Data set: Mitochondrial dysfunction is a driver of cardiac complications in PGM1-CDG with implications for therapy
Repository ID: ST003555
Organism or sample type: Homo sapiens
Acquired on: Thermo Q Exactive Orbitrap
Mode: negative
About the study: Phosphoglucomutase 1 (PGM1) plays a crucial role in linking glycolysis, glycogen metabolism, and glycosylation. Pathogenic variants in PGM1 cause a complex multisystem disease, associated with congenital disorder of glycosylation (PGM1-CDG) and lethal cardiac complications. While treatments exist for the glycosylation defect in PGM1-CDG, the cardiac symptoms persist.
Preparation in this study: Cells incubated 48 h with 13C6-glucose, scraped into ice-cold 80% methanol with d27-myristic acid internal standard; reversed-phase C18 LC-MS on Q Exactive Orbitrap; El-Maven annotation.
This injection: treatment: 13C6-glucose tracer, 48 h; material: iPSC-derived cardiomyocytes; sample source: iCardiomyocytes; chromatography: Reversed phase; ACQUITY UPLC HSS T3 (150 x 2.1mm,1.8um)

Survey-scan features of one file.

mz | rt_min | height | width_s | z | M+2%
143.071 | 18.77 | 1.5e6 | 41 | 1 | -
133.014 | 18.82 | 5.3e6 | 18 | - | -
212.075 | 18.83 | 1.2e7 | 4 | - | -
230.140 | 18.83 | 6.8e5 | 32 | - | -
195.150 | 18.84 | 4.7e5 | 45 | - | -
119.035 | 18.85 | 5.3e6 | 9 | - | -
119.035 | 18.90 | 4.5e6 | 5 | - | -
191.020 | 18.93 | 3.2e6 | 20 | - | -
129.019 | 18.93 | 5.6e5 | 120 | - | -
186.114 | 18.96 | 4.4e6 | 30 | - | -
212.075 | 19.01 | 1.3e7 | 4 | - | -
210.150 | 19.03 | 3.2e6 | 24 | 1 | -
185.082 | 19.03 | 1.1e6 | 28 | - | -
240.051 | 19.03 | 6.4e5 | 22 | - | -
302.051 | 19.04 | 3.3e6 | 23 | 1 | -
355.259 | 19.05 | 1.1e6 | 27 | - | -
371.291 | 19.06 | 5.4e5 | 26 | - | -
328.249 | 19.06 | 5.2e5 | 27 | - | -
284.223 | 19.07 | 9.2e5 | 28 | 1 | -
295.202 | 19.07 | 8.0e5 | 24 | - | -
401.338 | 19.10 | 7.3e5 | 26 | 1 | -
212.075 | 19.11 | 1.2e7 | 17 | - | -
357.275 | 19.11 | 9.4e5 | 28 | - | -
113.022 | 19.12 | 1.3e6 | 72 | - | -
99.006 | 19.12 | 5.7e5 | 45 | - | -
181.010 | 19.13 | 7.8e5 | 29 | - | -
263.012 | 19.13 | 6.3e5 | 34 | - | -
143.021 | 19.13 | 5.0e5 | 50 | - | -
147.030 | 19.15 | 1.2e6 | 6 | - | -
289.101 | 19.18 | 1.1e6 | 17 | - | -
333.091 | 19.18 | 7.6e5 | 17 | - | -
132.924 | 19.19 | 5.7e6 | 29 | - | -
282.207 | 19.19 | 5.3e5 | 28 | - | -
119.035 | 19.20 | 5.6e6 | 125 | - | -
129.056 | 19.20 | 4.3e6 | 80 | - | -
133.924 | 19.20 | 6.7e5 | 115 | - | -
343.047 | 19.25 | 4.8e5 | 20 | - | -
342.043 | 19.28 | 3.6e6 | 21 | - | -
147.030 | 19.28 | 1.1e6 | 20 | - | -
132.924 | 19.29 | 5.0e6 | 5 | - | -
100.934 | 19.32 | 9.6e6 | 72 | - | -
368.153 | 19.35 | 2.7e6 | 24 | 1 | -
100.934 | 19.37 | 9.0e6 | 3 | - | -
305.023 | 19.37 | 1.8e6 | 31 | - | -
345.275 | 19.37 | 6.5e5 | 27 | 1 | -
132.924 | 19.38 | 5.3e6 | 10 | - | -
169.048 | 19.38 | 1.3e6 | 87 | - | -
209.004 | 19.38 | 6.5e5 | 41 | - | -
223.020 | 19.39 | 6.0e6 | 46 | - | -
202.026 | 19.39 | 1.8e6 | 26 | - | -
100.934 | 19.40 | 9.5e6 | 3 | - | -
127.001 | 19.40 | 4.0e6 | 68 | 1 | -
365.031 | 19.40 | 1.0e6 | 17 | - | -
185.043 | 19.41 | 1.2e6 | 71 | - | -
183.027 | 19.41 | 5.5e5 | 68 | - | -
201.026 | 19.42 | 1.4e7 | 26 | 1 | 14
217.003 | 19.42 | 9.6e6 | 37 | 1 | -
116.921 | 19.42 | 5.1e6 | 52 | - | -
283.028 | 19.42 | 4.6e6 | 24 | 1 | 14
169.012 | 19.42 | 1.6e6 | 76 | - | -
189.008 | 19.42 | 1.0e6 | 35 | - | -
236.992 | 19.42 | 7.2e5 | 22 | - | -
269.013 | 19.42 | 6.5e5 | 17 | - | -
156.991 | 19.43 | 1.3e6 | 53 | - | -
316.978 | 19.43 | 1.2e6 | 43 | - | -
202.987 | 19.43 | 6.6e5 | 34 | - | -
381.009 | 19.43 | 5.7e5 | 19 | - | -
299.006 | 19.44 | 2.0e6 | 28 | 1 | -
187.010 | 19.44 | 1.1e6 | 24 | - | -
229.057 | 19.44 | 5.9e5 | 23 | - | -
257.151 | 19.46 | 6.4e5 | 33 | - | -
318.974 | 19.47 | 4.9e5 | 39 | - | -
100.934 | 19.48 | 9.2e6 | 3 | - | -
317.976 | 19.48 | 1.5e6 | 48 | - | -
155.002 | 19.52 | 3.3e6 | 118 | - | -
98.939 | 19.52 | 4.6e5 | 114 | - | -
352.158 | 19.53 | 1.5e6 | 61 | 1 | -
208.950 | 19.54 | 8.1e5 | 63 | - | -
212.075 | 19.55 | 1.2e7 | 26 | - | -
234.976 | 19.55 | 8.2e6 | 28 | - | -
235.973 | 19.55 | 4.3e6 | 83 | - | -
236.971 | 19.55 | 3.1e6 | 75 | - | -
244.155 | 19.55 | 2.4e6 | 30 | - | -
197.043 | 19.55 | 5.4e5 | 79 | - | -
260.186 | 19.57 | 7.1e5 | 57 | - | -
171.066 | 19.58 | 1.8e6 | 38 | - | -
235.979 | 19.58 | 5.1e5 | 68 | - | -
100.934 | 19.59 | 9.9e6 | 33 | - | -
122.025 | 19.59 | 2.7e6 | 451 | - | -
101.934 | 19.59 | 1.2e6 | 152 | - | -
147.030 | 19.59 | 8.9e5 | 6 | - | -
99.082 | 19.63 | 1.5e6 | 29 | - | -
132.924 | 19.65 | 5.7e6 | 32 | - | -
238.108 | 19.65 | 1.7e6 | 20 | 1 | -
113.926 | 19.66 | 2.5e6 | 155 | - | -
270.087 | 19.66 | 5.1e5 | 137 | - | -
163.040 | 19.70 | 1.2e6 | 29 | - | -
221.139 | 19.70 | 1.2e6 | 57 | - | -
146.046 | 19.70 | 4.7e5 | 99 | - | -
141.092 | 19.73 | 1.2e7 | 27 | - | -
239.090 | 19.75 | 8.6e5 | 24 | - | -
157.087 | 19.76 | 1.1e7 | 31 | 1 | -
579.028 | 19.76 | 1.9e6 | 14 | 1 | -
118.927 | 19.76 | 7.9e5 | 120 | - | -
141.092 | 19.77 | 1.4e7 | 3 | - | -
99.926 | 19.77 | 3.6e6 | 161 | - | -
117.919 | 19.77 | 1.5e6 | 125 | - | -
212.093 | 19.78 | 5.7e5 | 139 | - | -
203.129 | 19.79 | 1.7e6 | 75 | - | -
481.977 | 19.80 | 6.1e5 | 38 | - | -
258.171 | 19.81 | 4.6e5 | 39 | - | -
199.098 | 19.85 | 6.7e5 | 30 | - | -
187.098 | 19.89 | 4.4e6 | 25 | - | -
272.186 | 19.90 | 6.9e5 | 43 | - | -
269.088 | 19.95 | 5.0e6 | 98 | 1 | -
198.114 | 19.95 | 1.5e6 | 34 | 1 | -
212.075 | 19.96 | 1.2e7 | 16 | - | -
113.097 | 19.96 | 1.1e7 | 9 | - | -
159.103 | 19.96 | 7.5e6 | 80 | - | -
200.166 | 19.96 | 6.3e5 | 89 | - | -
147.030 | 19.97 | 1.3e6 | 19 | - | -
158.119 | 20.00 | 6.1e6 | 80 | - | -
218.140 | 20.00 | 5.8e6 | 80 | - | -
156.103 | 20.00 | 4.7e6 | 311 | - | -
145.062 | 20.01 | 5.5e5 | 97 | - | -
113.097 | 20.03 | 1.3e7 | 2 | - | -
254.103 | 20.04 | 4.6e5 | 25 | - | -
214.181 | 20.05 | 2.8e6 | 120 | - | -
209.067 | 20.05 | 1.5e6 | 68 | - | -
147.030 | 20.05 | 1.4e6 | 6 | - | -
195.100 | 20.05 | 2.0e6 | 19 | 1 | -
222.150 | 20.05 | 9.7e5 | 39 | - | -
302.197 | 20.05 | 5.0e5 | 48 | - | -
212.075 | 20.06 | 1.2e7 | 10 | - | -
228.160 | 20.07 | 2.5e6 | 122 | - | -
288.181 | 20.10 | 2.6e6 | 143 | - | -
286.238 | 20.10 | 2.1e6 | 42 | 1 | -
114.101 | 20.10 | 1.0e6 | 21 | - | -
270.207 | 20.10 | 5.8e5 | 64 | - | -
185.130 | 20.10 | 5.6e5 | 28 | - | -
114.092 | 20.11 | 9.7e5 | 71 | - | -
116.921 | 20.12 | 4.9e6 | 31 | - | -
147.030 | 20.13 | 1.5e6 | 7 | - | -
274.166 | 20.15 | 2.2e6 | 35 | - | -
157.106 | 20.15 | 4.8e5 | 62 | - | -
186.114 | 20.21 | 3.9e6 | 24 | - | -
169.087 | 20.21 | 2.2e6 | 40 | 1 | -
184.098 | 20.22 | 1.7e6 | 28 | - | -
125.097 | 20.22 | 1.4e6 | 37 | - | -
135.045 | 20.24 | 6.6e5 | 24 | - | -
212.075 | 20.25 | 1.2e7 | 8 | - | -
521.984 | 20.26 | 1.0e6 | 50 | - | -
504.943 | 20.27 | 7.1e5 | 32 | - | -
171.103 | 20.28 | 4.9e6 | 26 | 1 | -
200.129 | 20.28 | 3.6e6 | 24 | - | -
337.285 | 20.29 | 5.5e5 | 31 | 1 | -
132.924 | 20.32 | 5.2e6 | 14 | - | -
147.030 | 20.32 | 1.7e6 | 8 | - | -
482.961 | 20.33 | 5.0e6 | 36 | - | -
214.108 | 20.34 | 2.0e6 | 38 | - | -
142.095 | 20.34 | 1.9e6 | 70 | - | -
87.009 | 20.35 | 8.4e6 | 252 | - | -
101.024 | 20.35 | 5.8e6 | 151 | - | -
132.923 | 20.35 | 4.9e6 | 37 | - | -
182.119 | 20.36 | 1.1e6 | 55 | - | -
202.108 | 20.37 | 2.7e6 | 129 | - | -
240.124 | 20.37 | 8.9e5 | 65 | 1 | -
483.965 | 20.37 | 5.3e5 | 35 | - | -
99.926 | 20.38 | 3.3e6 | 55 | - | -
147.030 | 20.38 | 1.7e6 | 3 | - | -
298.238 | 20.42 | 5.3e5 | 23 | - | -
256.228 | 20.43 | 1.6e6 | 23 | 1 | -
103.040 | 20.47 | 6.5e6 | 272 | - | -
147.030 | 20.50 | 1.8e6 | 7 | 1 | -
168.067 | 20.52 | 8.7e5 | 63 | - | -
250.108 | 20.54 | 5.8e5 | 24 | - | -
116.921 | 20.57 | 4.3e6 | 6 | - | -
144.103 | 20.58 | 9.9e5 | 69 | - | -
147.030 | 20.59 | 1.9e6 | 6 | - | -
159.103 | 20.60 | 1.6e7 | 23 | - | -
129.056 | 20.60 | 4.4e6 | 151 | - | -
224.129 | 20.60 | 2.0e6 | 56 | - | -
200.093 | 20.62 | 4.8e5 | 126 | - | -
290.197 | 20.65 | 4.7e5 | 30 | - | -
296.186 | 20.66 | 4.9e5 | 23 | - | -
212.075 | 20.68 | 1.3e7 | 6 | - | -
96.960 | 20.69 | 1.2e6 | 46 | - | -
141.017 | 20.71 | 1.6e7 | 5 | - | -
99.009 | 20.72 | 5.2e5 | 30 | - | -
618.921 | 20.73 | 1.1e6 | 24 | 1 | -
399.322 | 20.74 | 1.5e6 | 44 | 1 | -
590.927 | 20.74 | 1.3e6 | 26 | 1 | -
820.128 | 20.74 | 4.6e5 | 30 | - | -
576.911 | 20.75 | 4.6e5 | 24 | - | -
116.929 | 20.76 | 1.6e7 | 7 | - | -
527.971 | 20.76 | 3.4e6 | 37 | - | -
147.030 | 20.76 | 1.9e6 | 12 | 1 | -
145.014 | 20.77 | 3.6e6 | 78 | - | -
505.969 | 20.77 | 4.7e5 | 8 | - | -
532.445 | 20.78 | 6.5e5 | 17 | 2 | -
